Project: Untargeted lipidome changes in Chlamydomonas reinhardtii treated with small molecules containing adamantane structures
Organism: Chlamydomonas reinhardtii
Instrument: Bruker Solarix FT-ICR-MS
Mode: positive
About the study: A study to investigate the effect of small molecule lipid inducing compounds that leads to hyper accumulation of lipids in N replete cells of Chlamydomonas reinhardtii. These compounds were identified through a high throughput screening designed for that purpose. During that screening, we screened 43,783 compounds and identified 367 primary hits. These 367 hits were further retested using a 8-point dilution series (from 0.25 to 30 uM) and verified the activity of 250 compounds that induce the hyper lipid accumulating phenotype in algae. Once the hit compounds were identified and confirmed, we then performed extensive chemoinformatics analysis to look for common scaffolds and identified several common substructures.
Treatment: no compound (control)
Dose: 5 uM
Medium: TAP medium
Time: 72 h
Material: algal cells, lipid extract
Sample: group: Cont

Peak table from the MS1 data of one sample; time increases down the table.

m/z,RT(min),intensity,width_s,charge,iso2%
1923.879,41.09,3.0e6,20,-,-
1932.170,41.11,5.4e6,20,-,-
646.662,41.18,2.5e6,4,-,-
647.128,41.18,2.0e6,5,-,-
646.718,41.22,1.9e6,3,-,-
748.492,41.26,2.2e6,99,-,-
1932.151,41.29,5.4e6,12,-,-
1923.858,41.29,2.8e6,12,-,-
1944.723,41.29,2.8e6,12,-,-
1936.324,41.33,6.0e6,12,-,-
1944.760,41.39,2.8e6,10,-,-
646.616,41.46,2.5e6,7,-,-
646.150,41.46,2.1e6,7,-,-
1936.357,41.49,6.0e6,31,-,-
1940.548,41.49,4.6e6,15,-,-
647.109,41.64,2.0e6,5,-,-
1944.760,41.69,2.7e6,9,-,-
1928.052,41.75,4.3e6,25,-,-
647.140,41.75,2.2e6,5,-,-
1923.910,41.76,2.9e6,19,-,-
1944.742,41.78,2.8e6,3,-,-
1944.772,41.83,2.8e6,5,-,-
1932.217,41.86,5.5e6,9,-,-
1940.581,41.86,4.6e6,9,-,-
646.694,41.88,2.2e6,7,-,-
1944.790,41.90,2.9e6,7,-,-
1923.927,41.90,2.7e6,7,-,-
646.674,41.90,2.6e6,3,-,-
646.702,41.96,2.4e6,7,-,-
646.764,42.01,2.4e6,5,-,-
647.243,42.04,2.0e6,4,-,-
1936.391,42.06,5.8e6,13,-,-
1944.791,42.07,3.0e6,13,-,-
1932.218,42.17,5.4e6,13,-,-
646.730,42.17,2.4e6,4,-,-
646.264,42.17,2.0e6,5,-,-
647.197,42.17,1.9e6,4,-,-
1923.926,42.18,2.9e6,13,-,-
647.216,42.20,2.2e6,3,-,-
1928.062,42.22,4.2e6,13,-,-
